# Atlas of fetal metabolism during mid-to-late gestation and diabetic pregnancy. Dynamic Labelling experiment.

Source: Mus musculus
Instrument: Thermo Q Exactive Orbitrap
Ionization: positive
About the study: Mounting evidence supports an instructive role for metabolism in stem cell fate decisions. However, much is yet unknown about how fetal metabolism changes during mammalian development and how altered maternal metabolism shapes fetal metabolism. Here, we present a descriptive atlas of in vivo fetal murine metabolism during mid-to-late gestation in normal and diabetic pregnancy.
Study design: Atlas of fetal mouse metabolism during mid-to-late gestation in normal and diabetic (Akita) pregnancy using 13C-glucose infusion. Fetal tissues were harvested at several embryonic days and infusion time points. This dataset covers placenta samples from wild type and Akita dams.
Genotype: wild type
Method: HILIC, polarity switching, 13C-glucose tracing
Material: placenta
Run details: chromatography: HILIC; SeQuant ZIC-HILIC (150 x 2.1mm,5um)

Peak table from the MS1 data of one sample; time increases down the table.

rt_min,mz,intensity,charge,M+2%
3.90,217.1174,2.7e4,-,-
3.90,181.0521,2.2e4,-,-
3.90,113.0345,2.0e4,-,-
3.90,219.1355,1.8e4,-,-
3.90,154.0858,1.4e4,-,-
3.90,110.0601,1.1e4,-,-
3.90,149.0805,9.9e3,-,-
3.90,288.1429,9.0e3,-,-
3.90,170.0920,8.9e3,-,-
3.90,163.0415,8.8e3,-,-
3.90,296.1478,8.3e3,-,-
3.90,244.9317,7.7e3,-,-
3.96,198.0866,3.8e4,-,-
3.96,315.2265,3.5e4,1,-
3.96,298.1133,3.4e4,-,-
3.96,219.0967,2.8e4,-,-
3.96,212.0735,2.1e4,-,-
3.96,269.0731,1.5e4,-,-
3.96,156.1015,1.3e4,-,-
3.96,233.1122,9.1e3,-,-
3.96,536.1626,6.7e3,-,-
4.02,159.1141,6.9e4,-,-
4.02,229.1537,6.8e4,1,-
4.02,158.1080,5.1e4,-,-
4.02,158.1060,2.6e4,-,-
4.02,141.1129,2.5e4,-,-
4.02,158.1386,1.9e4,-,-
4.02,191.1018,1.6e4,-,-
4.02,81.0173,9.5e3,-,-
4.07,148.0599,7.3e4,-,-
4.07,246.1326,5.0e4,-,-
4.07,106.0499,4.4e4,-,-
4.07,255.1328,3.3e4,-,-
4.07,295.0647,3.1e4,-,-
4.07,400.2424,2.8e4,-,-
4.12,175.0009,7.7e4,-,-
4.12,138.0424,7.4e4,-,-
4.12,301.2106,5.0e4,-,-
4.12,171.0759,4.0e4,-,-
4.12,137.0402,3.4e4,-,-
4.12,142.0860,2.9e4,-,-
4.12,192.0237,2.7e4,-,-
4.12,98.0965,2.2e4,-,-
4.12,246.0314,2.1e4,-,-
4.12,140.1066,2.0e4,-,-
4.12,148.0964,1.5e4,-,-
4.12,320.0950,1.5e4,-,-
4.12,143.1174,1.4e4,-,-
4.18,136.0752,6.5e4,-,-
4.18,163.0726,4.4e4,-,-
4.18,189.0865,4.0e4,-,-
4.18,144.0820,3.7e4,-,-
4.18,94.0653,3.3e4,-,-
4.18,417.1257,3.2e4,-,-
4.18,163.0861,2.9e4,-,-
4.18,111.0553,2.2e4,-,-
4.18,172.0961,2.2e4,-,-
4.23,104.0527,8.8e4,-,-
4.23,144.1107,8.6e4,-,-
4.23,166.0468,8.1e4,-,-
4.23,231.0732,6.2e4,-,-
4.23,146.0593,5.6e4,-,-
4.23,84.0802,5.3e4,-,-
4.23,144.1180,4.4e4,-,-
4.23,445.1624,3.3e4,-,-
4.23,195.9951,2.7e4,-,-
4.29,139.0497,6.8e4,-,-
4.29,309.1773,4.8e4,-,-
4.29,300.2882,4.3e4,-,-
4.29,157.0604,3.8e4,-,-
4.29,405.1976,3.3e4,-,-
4.29,162.1115,3.1e4,-,-
4.34,204.1544,8.0e4,-,-
4.34,204.0919,7.7e4,-,-
4.34,176.0653,6.3e4,-,-
4.34,174.1119,5.9e4,-,-
4.34,144.1132,5.8e4,-,-
4.34,256.0956,5.7e4,-,-
4.34,102.0903,4.7e4,-,-
4.39,76.0760,9.0e4,-,-
4.39,130.0858,7.2e4,-,-
4.44,100.1110,4.5e4,-,-
4.49,102.0551,8.3e4,-,-
4.70,577.3390,7.5e4,-,-
5.06,313.1420,3.2e4,-,-
5.11,88.0759,9.0e4,-,-
5.11,147.0470,5.9e4,-,-
5.11,245.1849,4.5e4,-,-
5.11,174.1119,3.7e4,-,-
5.11,383.2157,3.7e4,-,-
5.11,183.0428,3.4e4,-,-
5.11,86.0967,2.9e4,-,-
5.11,294.1799,2.8e4,-,-
5.11,212.0322,2.5e4,-,-
5.11,213.1226,1.9e4,-,-
5.11,243.1079,1.4e4,-,-
5.16,186.0754,7.8e4,-,-
5.16,275.1588,7.6e4,-,-
5.16,139.0518,4.8e4,-,-
5.16,109.0760,4.0e4,-,-
